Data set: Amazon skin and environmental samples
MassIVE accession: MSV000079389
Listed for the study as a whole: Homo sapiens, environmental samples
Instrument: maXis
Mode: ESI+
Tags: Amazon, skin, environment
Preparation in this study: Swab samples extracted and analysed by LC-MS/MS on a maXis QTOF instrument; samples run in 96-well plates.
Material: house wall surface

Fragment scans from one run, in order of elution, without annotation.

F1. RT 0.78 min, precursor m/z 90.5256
	88.0235 (1000)
	79.0173 (353)
	88.0025 (107)
	87.0022 (92)
	88.0475 (84)
	80.0163 (83)
	78.9899 (78)
	86.0259 (64)
	82.0115 (56)

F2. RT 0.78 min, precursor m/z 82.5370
	80.0338 (1000)
	81.0332 (425)
	79.0163 (396)

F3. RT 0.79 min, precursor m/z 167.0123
	125.9849 (1000)
	84.9593 (734)
	120.0801 (614)
	143.9968 (430)
	162.0064 (171)
	101.0440 (144)
	156.0592 (140)
	133.0125 (133)
	141.9985 (133)
	112.0308 (131)

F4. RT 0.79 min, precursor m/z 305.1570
	305.1558 (1000)
	220.0636 (274)
	275.9750 (215)
	213.9749 (197)
	241.0814 (195)
	238.1149 (192)
	134.0440 (185)
	213.0627 (182)
	248.1834 (179)
	212.0656 (177)

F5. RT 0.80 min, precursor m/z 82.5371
	80.0346 (1000)
	79.0170 (775)
	81.0322 (537)
	75.9315 (307)
	79.0589 (54)

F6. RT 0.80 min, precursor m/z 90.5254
	88.0222 (1000)
	79.0179 (950)
	80.0359 (331)
	83.0374 (250)
	82.0233 (200)

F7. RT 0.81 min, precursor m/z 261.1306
	261.1313 (1000)
	155.1045 (97)
	256.1039 (97)
	228.2218 (94)
	208.0232 (92)
	202.0988 (82)
	177.0072 (80)
	155.0055 (79)
	243.0618 (78)
	176.0879 (76)

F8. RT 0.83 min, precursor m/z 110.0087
	98.0128 (1000)
	110.0108 (738)
	88.0214 (674)
	97.0271 (661)
	87.0047 (575)
	99.0218 (331)
	79.0169 (322)
	82.0133 (266)
	98.0626 (249)
	104.9806 (249)

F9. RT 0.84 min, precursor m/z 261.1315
	261.1305 (1000)
	241.1585 (131)
	195.0947 (126)
	83.0863 (124)
	205.0772 (117)
	217.0941 (117)
	239.1405 (114)
	83.0500 (111)
	163.0653 (111)
	217.0715 (100)

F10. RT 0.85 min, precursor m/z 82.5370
	82.5356 (1000)
	80.0333 (279)
	80.5385 (126)
	79.0155 (98)
	80.4811 (45)
	78.6951 (25)

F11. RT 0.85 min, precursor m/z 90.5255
	88.0232 (1000)
	79.0161 (297)
	80.0341 (262)
	89.0221 (112)

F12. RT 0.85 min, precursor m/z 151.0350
	110.0080 (1000)
	128.0193 (920)
	129.0201 (398)
	151.0348 (249)
	146.0294 (245)
	100.0305 (105)
	119.0180 (105)
	132.9955 (104)
	96.0394 (100)
	121.0250 (95)

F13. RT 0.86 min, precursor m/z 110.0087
	98.0135 (1000)
	97.0271 (453)
	106.0355 (453)
	108.0253 (349)
	99.0132 (315)
	87.0022 (297)
	88.0214 (297)
	102.0316 (289)
	100.0234 (263)
	110.0078 (246)

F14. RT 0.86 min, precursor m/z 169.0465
	169.0460 (1000)
	110.0077 (885)
	128.0179 (853)
	146.0330 (580)
	145.0606 (540)
	151.0363 (516)
	81.0690 (496)
	111.0080 (433)
	150.0433 (373)
	129.0179 (353)

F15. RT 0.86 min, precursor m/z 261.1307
	261.1309 (1000)
	235.0524 (128)
	250.1572 (121)
	225.1472 (101)
	176.0509 (99)
	236.9657 (98)
	172.0589 (91)
	169.0332 (89)
	161.0633 (86)
	244.2371 (84)

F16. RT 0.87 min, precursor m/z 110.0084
	98.0127 (1000)
	79.0164 (350)
	88.0230 (333)
	97.0269 (331)
	107.0193 (191)
	107.0486 (191)
	89.0096 (188)
	82.0115 (154)
	96.0142 (154)
	81.0668 (145)

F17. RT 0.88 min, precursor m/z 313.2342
	313.2323 (1000)
	199.0663 (551)
	271.0595 (394)
	253.1060 (325)
	158.9284 (292)
	271.1291 (285)
	183.0650 (281)
	211.0708 (277)
	167.0774 (263)
	195.0726 (263)

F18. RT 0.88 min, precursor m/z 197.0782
	197.0768 (1000)
	176.0958 (548)
	187.1073 (474)
	81.0744 (465)
	128.0202 (465)
	185.0711 (448)
	175.1105 (400)
	110.0091 (387)
	170.0600 (335)
	118.0461 (322)

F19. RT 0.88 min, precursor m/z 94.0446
	83.0381 (1000)
	80.0345 (400)
	81.0296 (361)
	84.0368 (361)
	92.0471 (197)
	94.0451 (187)
	82.0133 (132)
	89.0390 (116)
	80.1124 (103)
	82.9642 (68)

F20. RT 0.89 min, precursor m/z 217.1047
	217.1052 (1000)
	177.0601 (170)
	145.1046 (162)
	171.0980 (155)
	184.0589 (134)
	204.0622 (132)
	153.0291 (129)
	189.0458 (129)
	200.0746 (129)
	195.0781 (125)

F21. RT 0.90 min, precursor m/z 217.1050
	217.1066 (1000)
	199.0999 (337)
	207.0522 (285)
	158.9961 (258)
	155.0772 (239)
	169.1997 (234)
	194.0496 (226)
	175.0403 (220)
	214.0534 (217)
	201.0279 (215)

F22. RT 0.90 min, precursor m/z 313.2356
	313.2347 (1000)
	295.1401 (196)
	183.0945 (182)
	296.1436 (161)
	293.0112 (159)
	251.0795 (147)
	264.0129 (147)
	173.0612 (145)
	167.0717 (143)
	131.0730 (136)

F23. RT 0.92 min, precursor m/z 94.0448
	83.0384 (1000)
	80.0335 (777)
	92.0420 (591)
	94.0445 (167)
	82.0096 (141)
	80.0181 (132)
	88.9471 (98)
	91.9134 (77)
	83.0736 (50)
	92.0697 (45)

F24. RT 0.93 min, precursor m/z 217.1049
	217.1040 (1000)
	183.1005 (213)
	187.0794 (206)
	175.0684 (199)
	201.1164 (197)
	169.0911 (192)
	185.0555 (192)
	144.0015 (180)
	207.0607 (180)
	193.0204 (177)

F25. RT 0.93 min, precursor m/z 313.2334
	313.2333 (1000)
	211.1805 (191)
	230.0454 (164)
	209.1544 (157)
	297.8018 (153)
	133.0630 (151)
	277.0276 (151)
	275.0872 (148)
	295.1357 (144)
	284.1360 (139)

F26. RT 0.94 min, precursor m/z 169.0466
	169.0495 (1000)
	110.0089 (978)
	151.0352 (889)
	128.0201 (711)
	146.0273 (551)
	159.0663 (547)
	115.0435 (511)
	126.9892 (449)
	116.0351 (400)
	81.0777 (360)

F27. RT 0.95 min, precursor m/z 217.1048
	217.1028 (1000)
	161.0205 (200)
	195.1336 (189)
	186.0738 (182)
	173.0827 (171)
	125.0417 (164)
	181.0864 (164)
	183.0650 (162)
	170.9914 (155)
	189.0908 (153)

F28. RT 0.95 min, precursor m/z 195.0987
	195.0969 (1000)
	123.0451 (798)
	89.0615 (688)
	152.0298 (606)
	170.0127 (546)
	177.0891 (508)
	175.0421 (481)
	135.0726 (454)
	151.0336 (437)
	172.0513 (372)

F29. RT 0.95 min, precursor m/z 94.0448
	83.0372 (1000)
	92.0427 (365)
	80.0351 (337)
	90.0436 (140)
	83.0645 (128)
	82.9178 (120)
	82.0115 (102)
	88.0139 (79)
	84.9615 (56)
	94.0412 (54)

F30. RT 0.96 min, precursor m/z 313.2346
	313.2355 (1000)
	295.1465 (154)
	199.0943 (122)
	263.0759 (118)
	195.0892 (92)
	251.0239 (87)
	231.9824 (86)
	272.0555 (85)
	233.0647 (84)
	259.0637 (82)

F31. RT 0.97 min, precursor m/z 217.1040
	217.1051 (1000)
	178.0676 (296)
	95.0833 (244)
	141.0524 (233)
	202.0790 (215)
	201.0364 (210)
	184.0859 (195)
	119.0592 (192)
	183.1080 (181)
	145.0327 (179)

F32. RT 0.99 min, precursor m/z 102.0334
	88.0224 (1000)
	79.0173 (770)
	91.0254 (146)
	100.0299 (107)
	84.9599 (104)
	97.0275 (98)
	95.0297 (75)
	82.0025 (74)
	92.0373 (65)
	89.0259 (59)

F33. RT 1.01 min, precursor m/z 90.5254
	88.0234 (1000)
	79.0174 (676)
	80.8847 (99)

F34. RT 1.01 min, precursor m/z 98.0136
	98.0147 (1000)
	79.0217 (768)
	81.0690 (491)

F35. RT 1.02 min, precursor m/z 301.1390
	301.1394 (1000)
	283.1781 (797)
	276.9948 (453)
	133.0871 (448)
	245.0976 (432)
	277.1585 (411)
	151.0997 (401)
	177.0785 (401)
	267.0938 (396)
	283.1118 (396)

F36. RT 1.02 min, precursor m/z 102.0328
	88.0217 (1000)
	79.0163 (343)
	97.0281 (233)
	84.9588 (189)
	95.0329 (171)
	89.0277 (100)
	92.0411 (98)
	91.0225 (95)
	99.0238 (92)
	100.0353 (86)

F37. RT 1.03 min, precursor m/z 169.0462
	110.0073 (1000)
	169.0468 (1000)
	151.0374 (968)
	130.0172 (712)
	128.0167 (676)
	146.0296 (644)
	159.0674 (580)
	147.0309 (457)
	158.0573 (452)
	135.0788 (429)

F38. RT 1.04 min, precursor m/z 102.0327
	88.0230 (1000)
	79.0175 (773)
	97.0286 (393)
	91.0248 (286)
	89.0202 (213)
	95.0326 (121)
	100.0313 (107)
	84.0109 (93)
	84.9587 (91)
	90.0360 (87)

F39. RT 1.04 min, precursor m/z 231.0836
	231.0839 (1000)
	114.0673 (250)
	111.0339 (247)
	207.1494 (241)
	198.0717 (239)
	166.0671 (233)
	167.0531 (230)
	184.1236 (230)
	186.0873 (207)
	201.0681 (204)

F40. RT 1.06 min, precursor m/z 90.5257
	88.0235 (1000)
	79.0173 (358)
	75.0092 (142)
	88.0513 (133)

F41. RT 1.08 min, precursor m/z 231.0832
	231.0860 (1000)
	172.0948 (369)
	187.0471 (363)
	158.0549 (252)
	99.0451 (243)
	191.0671 (243)
	201.0893 (233)
	213.1051 (227)
	212.0859 (224)
	221.0809 (224)

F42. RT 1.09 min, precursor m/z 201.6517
	183.1385 (1000)
	124.0419 (548)
	193.0978 (514)
	83.0863 (491)
	161.0726 (469)
	141.0525 (446)
	89.0609 (441)
	82.0151 (435)
	142.0540 (435)
	151.0558 (435)

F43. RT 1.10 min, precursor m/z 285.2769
	217.0745 (1000)
	179.0372 (828)
	285.2759 (798)
	282.6869 (788)
	167.0499 (767)
	198.0019 (747)
	211.0582 (747)
	254.0622 (747)
	169.0541 (737)
	207.0808 (737)

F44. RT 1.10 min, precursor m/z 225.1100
	225.1074 (1000)
	207.1027 (357)
	143.1055 (333)
	209.1529 (327)
	202.0959 (280)
	158.0248 (273)
	220.0730 (269)
	177.0573 (256)
	85.1008 (246)
	143.9973 (246)

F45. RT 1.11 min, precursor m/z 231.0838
	231.0847 (1000)
	172.0979 (687)
	178.1304 (277)
	191.0780 (246)
	118.0504 (225)
	167.1243 (225)
	210.0783 (225)
	201.1220 (222)
	216.0825 (216)
	207.0693 (213)

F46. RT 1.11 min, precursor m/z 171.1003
	148.0279 (1000)
	153.0901 (831)
	171.0967 (785)
	159.0712 (769)
	125.0963 (762)
	160.0696 (746)
	125.9854 (715)
	101.0220 (631)
	122.0255 (631)
	153.0313 (569)

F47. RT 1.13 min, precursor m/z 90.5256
	88.0225 (1000)
	79.0171 (742)
	82.0151 (120)
	83.0355 (119)

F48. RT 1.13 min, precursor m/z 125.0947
	125.0967 (1000)
	84.9587 (693)
	100.0333 (607)
	107.0872 (500)
	108.0418 (486)
	115.0286 (486)
	81.0135 (457)
	114.0520 (457)
	116.0008 (421)
	113.0336 (414)

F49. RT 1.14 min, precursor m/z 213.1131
	143.9970 (1000)
	171.0548 (726)
	125.9859 (652)
	153.0572 (615)
	151.0361 (571)
	150.0628 (556)
	149.1388 (504)
	189.0415 (504)
	102.9656 (489)
	177.1658 (489)

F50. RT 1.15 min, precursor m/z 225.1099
	225.1090 (1000)
	207.1376 (865)
	201.0846 (483)
	193.0701 (396)
	204.0876 (382)
	185.0149 (372)
	165.0453 (367)
	146.0766 (362)
	168.1256 (362)
	148.0540 (357)

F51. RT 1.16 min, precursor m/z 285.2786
	285.2753 (1000)
	217.0382 (535)
	173.0696 (434)
	172.1085 (419)
	260.2469 (384)
	95.0833 (374)
	180.0300 (369)
	206.0606 (364)
	243.1633 (364)
	275.1491 (359)

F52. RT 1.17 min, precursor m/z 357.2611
	357.2647 (1000)
	205.0587 (475)
	355.2831 (463)
	183.0999 (372)
	241.1338 (339)
	168.0328 (310)
	334.7949 (306)
	255.0803 (302)
	177.0944 (293)
	249.1269 (293)

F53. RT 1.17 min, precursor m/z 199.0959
	199.0936 (1000)
	152.0382 (674)
	169.0646 (434)
	137.0259 (421)
	123.0665 (416)
	160.0557 (371)
	167.0883 (371)
	130.0313 (366)
	175.0867 (362)
	188.0651 (353)

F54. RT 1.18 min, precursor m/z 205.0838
	194.0870 (1000)
	173.0644 (983)
	196.1096 (800)
	139.0080 (792)
	159.0219 (758)
	177.0468 (675)
	189.0299 (659)
	94.1203 (642)
	164.9851 (634)
	160.9927 (625)

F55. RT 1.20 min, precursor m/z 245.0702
	245.0678 (1000)
	185.1038 (561)
	204.0971 (478)
	229.1439 (478)
	97.9967 (444)
	217.0718 (425)
	101.0610 (411)
	179.0683 (411)
	183.0946 (401)
	156.9869 (386)

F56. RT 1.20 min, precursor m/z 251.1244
	251.1274 (1000)
	207.0541 (523)
	105.0397 (362)
	230.2325 (358)
	239.1046 (316)
	118.0440 (312)
	181.0656 (312)
	98.0607 (307)
	207.1376 (303)
	144.9801 (298)

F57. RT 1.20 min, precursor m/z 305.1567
	305.1571 (1000)
	286.0931 (313)
	289.1462 (294)
	130.0757 (284)
	227.0683 (280)
	223.0822 (273)
	288.1885 (265)
	268.0500 (262)
	293.1303 (262)
	169.0653 (258)

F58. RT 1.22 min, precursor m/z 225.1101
	225.1098 (1000)
	207.1382 (405)
	215.0889 (311)
	141.9701 (275)
	165.0516 (214)
	95.0484 (207)
	137.1001 (207)
	201.1447 (205)
	161.1063 (202)
	173.1266 (190)

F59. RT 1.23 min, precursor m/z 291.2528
	139.0393 (1000)
	89.0576 (719)
	108.0853 (710)
	151.0957 (661)
	179.0696 (661)
	263.0771 (653)
	273.1486 (653)
	148.0459 (628)
	205.0859 (628)
	214.0651 (603)

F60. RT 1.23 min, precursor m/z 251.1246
	174.0939 (1000)
	220.1876 (891)
	156.0443 (835)
	233.0739 (835)
	176.0755 (769)
	187.0280 (758)
	143.1103 (725)
	176.0299 (725)
	218.9327 (725)
	207.1288 (704)

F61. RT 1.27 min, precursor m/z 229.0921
	211.0999 (1000)
	229.0937 (816)
	97.1024 (806)
	210.0613 (796)
	183.1055 (786)
	217.1002 (775)
	109.0216 (744)
	138.0955 (744)
	110.9691 (735)
	205.0245 (724)

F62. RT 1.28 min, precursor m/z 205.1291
	205.1305 (1000)
	151.0747 (900)
	141.0242 (389)
	144.9980 (389)
	163.0655 (389)
	174.0693 (389)
	187.1341 (379)
	193.0803 (363)
	114.9690 (358)
	168.0304 (353)

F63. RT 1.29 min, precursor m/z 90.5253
	88.0236 (1000)
	79.0173 (492)
	87.9879 (81)
	79.0372 (64)

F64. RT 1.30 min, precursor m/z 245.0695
	199.0638 (1000)
	245.0694 (809)
	143.1047 (580)
	219.0587 (463)
	221.0660 (458)
	237.1435 (420)
	219.0975 (415)
	197.0474 (410)
	232.1339 (404)
	210.0718 (394)

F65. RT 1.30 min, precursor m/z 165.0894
	95.0853 (1000)
	153.0527 (831)
	155.0971 (729)
	134.0326 (547)
	97.9938 (541)
	154.0823 (527)
	136.9530 (521)
	144.0815 (514)
	161.0029 (514)
	120.0767 (507)

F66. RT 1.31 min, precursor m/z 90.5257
	88.0235 (1000)
	79.0179 (358)
	78.9228 (109)
	86.0258 (101)
	87.9300 (89)
	89.0184 (72)
	88.1165 (66)

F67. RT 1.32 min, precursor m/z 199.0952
	181.0896 (1000)
	199.0922 (875)
	123.0863 (647)
	186.0889 (647)
	152.0427 (551)
	151.0730 (544)
	196.0594 (544)
	197.0071 (537)
	105.0682 (515)
	171.0589 (507)

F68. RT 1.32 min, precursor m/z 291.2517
	139.0388 (1000)
	245.0713 (604)
	265.0609 (559)
	263.0768 (522)
	89.0583 (482)
	145.0997 (388)
	108.0832 (335)
	216.1030 (335)
	185.0176 (318)
	258.1383 (318)

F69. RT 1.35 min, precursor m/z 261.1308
	261.1322 (1000)
	245.1420 (127)
	143.1021 (118)
	215.0649 (100)
	227.0757 (91)
	188.0887 (89)
	231.1200 (81)
	173.0748 (78)
	155.1120 (75)
	187.0241 (74)

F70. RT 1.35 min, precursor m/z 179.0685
	179.0700 (1000)
	170.0774 (616)
	121.0654 (535)
	154.0538 (477)
	157.0665 (459)
	155.0454 (413)
	100.0193 (407)
	133.0001 (407)
	171.0901 (395)
	146.0640 (390)

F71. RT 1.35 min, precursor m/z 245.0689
	199.0625 (1000)
	173.0591 (946)
	200.0829 (854)
	193.0882 (785)
	217.0724 (762)
	187.0431 (754)
	143.1045 (731)
	189.0879 (700)
	119.0873 (615)
	226.1151 (577)

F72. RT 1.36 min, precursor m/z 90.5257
	88.0222 (1000)
	79.0170 (661)
	81.0135 (141)

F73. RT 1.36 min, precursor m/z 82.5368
	80.0330 (1000)
	79.0185 (239)
	79.9381 (53)

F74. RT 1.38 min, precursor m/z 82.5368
	80.0328 (1000)
	81.0322 (630)
	79.0201 (353)

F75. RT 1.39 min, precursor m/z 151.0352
	128.0195 (1000)
	110.0074 (520)
	146.0296 (386)
	129.0184 (297)
	111.0104 (264)
	151.0362 (161)
	140.0611 (138)
	148.0566 (133)
	138.0370 (122)
	131.0394 (117)

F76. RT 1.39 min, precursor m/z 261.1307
	261.1319 (1000)
	243.1372 (160)
	239.1326 (146)
	191.0863 (111)
	207.1152 (99)
	245.0740 (98)
	113.9629 (93)
	227.1119 (91)
	182.0658 (90)
	214.0709 (90)

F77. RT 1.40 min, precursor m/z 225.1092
	225.1121 (1000)
	206.0949 (365)
	131.0548 (347)
	181.0714 (347)
	215.0785 (333)
	201.0807 (329)
	203.0892 (329)
	149.1000 (324)
	207.1406 (320)
	174.0965 (315)

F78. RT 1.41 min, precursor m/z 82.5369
	82.5359 (1000)
	79.0164 (843)
	79.5174 (313)
	80.0356 (294)
	80.5347 (199)
	81.0171 (157)

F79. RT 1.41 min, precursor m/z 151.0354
	110.0090 (1000)
	128.0199 (917)
	146.0293 (294)
	129.0194 (231)
	129.0403 (198)
	149.0612 (153)
	111.0104 (145)
	117.0180 (123)
	128.0434 (121)
	81.0135 (120)

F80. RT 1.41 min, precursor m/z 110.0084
	98.0133 (1000)
	88.0218 (241)
	97.0257 (133)
	83.0519 (121)
	108.0251 (115)
	107.0193 (113)
	97.8698 (111)
	81.9197 (106)
	89.0090 (99)
	110.0081 (91)

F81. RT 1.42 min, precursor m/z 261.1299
	261.1307 (1000)
	232.0763 (162)
	159.0713 (161)
	230.0636 (135)
	101.0600 (130)
	173.0540 (127)
	173.0932 (122)
	174.0571 (120)
	111.0297 (117)
	218.0833 (117)

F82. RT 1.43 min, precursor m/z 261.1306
	261.1314 (1000)
	245.0704 (196)
	203.0269 (148)
	143.1135 (144)
	238.1487 (143)
	113.1028 (125)
	193.1393 (125)
	133.1020 (122)
	207.1391 (116)
	87.0449 (112)

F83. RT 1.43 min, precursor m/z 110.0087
	98.0127 (1000)
	82.0151 (188)
	87.0023 (188)
	96.9877 (188)
	97.0265 (182)
	101.0121 (182)
	108.0150 (182)
	88.0186 (172)
	98.9843 (172)
	110.0056 (166)

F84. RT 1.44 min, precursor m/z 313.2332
	313.2348 (1000)
	183.0973 (342)
	223.0911 (230)
	227.0524 (203)
	291.0677 (200)
	202.1638 (139)
	238.1026 (137)
	177.1210 (135)
	127.0752 (131)
	189.1264 (126)

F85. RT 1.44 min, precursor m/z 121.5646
	95.0872 (1000)
	118.0461 (945)
	88.0216 (742)
	100.0319 (680)
	79.0178 (633)
	108.0440 (594)
	106.0733 (578)
	97.0277 (547)
	111.0402 (531)
	112.0481 (516)

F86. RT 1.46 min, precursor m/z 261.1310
	261.1310 (1000)
	245.0663 (161)
	239.0699 (99)
	109.0656 (96)
	242.1005 (96)
	138.0557 (95)
	133.0630 (90)
	252.1000 (90)
	180.0780 (85)
	231.0930 (84)

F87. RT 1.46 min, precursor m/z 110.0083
	98.0142 (1000)
	88.0215 (290)
	87.0053 (277)
	110.0081 (229)
	108.0894 (181)
	97.0289 (175)
	94.0432 (172)
	106.0344 (170)
	81.0332 (147)
	108.0729 (129)

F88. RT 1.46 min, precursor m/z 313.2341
	313.2347 (1000)
	197.0593 (242)
	181.0808 (236)
	161.0129 (224)
	139.0080 (215)
	212.0250 (215)
	308.0995 (215)
	287.0927 (206)
	183.0569 (203)
	165.0925 (200)

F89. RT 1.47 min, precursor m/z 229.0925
	211.0806 (1000)
	201.0951 (953)
	205.0586 (943)
	208.0929 (915)
	229.0914 (915)
	145.0567 (906)
	164.9724 (764)
	210.1418 (736)
	117.0417 (717)
	153.0871 (708)

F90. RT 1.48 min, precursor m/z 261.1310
	261.1312 (1000)
	243.1340 (202)
	143.1059 (150)
	149.0951 (116)
	222.0885 (91)
	181.0521 (84)
	109.0278 (81)
	233.0374 (81)
	100.0791 (80)
	185.0880 (78)

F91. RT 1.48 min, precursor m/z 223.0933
	223.0921 (1000)
	121.0642 (312)
	175.0605 (256)
	83.0519 (252)
	191.0560 (249)
	184.0670 (246)
	143.0713 (227)
	181.0826 (227)
	206.1281 (227)
	211.1575 (227)

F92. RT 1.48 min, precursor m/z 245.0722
	199.0671 (1000)
	147.0003 (740)
	217.0757 (715)
	166.1133 (691)
	203.0948 (650)
	189.0443 (634)
	183.1349 (585)
	113.0626 (561)
	229.2380 (545)
	211.1312 (536)

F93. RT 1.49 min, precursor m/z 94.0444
	83.0372 (1000)
	80.0343 (356)
	92.0421 (345)
	94.0424 (135)
	83.9329 (68)
	83.8856 (52)

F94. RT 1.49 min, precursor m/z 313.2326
	313.2350 (1000)
	295.1924 (194)
	295.2206 (194)
	247.0509 (153)
	275.1829 (139)
	283.0780 (135)
	207.0951 (133)
	211.0795 (131)
	167.0807 (129)
	168.0689 (129)

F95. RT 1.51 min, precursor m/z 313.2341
	313.2345 (1000)
	183.0990 (268)
	311.2271 (261)
	199.0791 (205)
	179.0656 (200)
	192.0934 (195)
	167.0575 (192)
	237.2259 (185)
	181.0852 (182)
	233.1079 (177)

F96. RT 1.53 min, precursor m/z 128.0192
	110.0083 (1000)
	128.0191 (938)
	105.0024 (474)
	86.9652 (364)
	79.0164 (359)
	126.0431 (335)
	111.0093 (297)
	108.0295 (287)
	125.0332 (287)
	96.0863 (282)

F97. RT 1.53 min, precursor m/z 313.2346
	313.2374 (1000)
	199.0804 (229)
	153.0611 (193)
	147.9612 (191)
	235.0752 (189)
	269.1579 (189)
	183.0991 (184)
	165.0440 (177)
	209.0740 (177)
	153.0887 (173)

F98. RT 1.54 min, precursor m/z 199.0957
	199.0931 (1000)
	181.0895 (844)
	182.0685 (688)
	180.0967 (575)
	157.0169 (419)
	139.1136 (403)
	187.0841 (398)
	97.0671 (393)
	179.0816 (382)
	135.1188 (376)

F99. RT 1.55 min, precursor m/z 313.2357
	313.2361 (1000)
	183.0992 (239)
	255.1567 (204)
	254.0400 (162)
	158.0600 (158)
	293.1849 (158)
	103.0383 (156)
	130.0871 (156)
	164.0825 (149)
	201.0894 (147)

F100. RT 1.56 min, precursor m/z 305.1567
	305.1565 (1000)
	175.0772 (209)
	207.0981 (190)
	259.0853 (190)
	176.1434 (182)
	144.1125 (180)
	193.0951 (180)
	219.1122 (180)
	279.0818 (178)
	114.1009 (175)
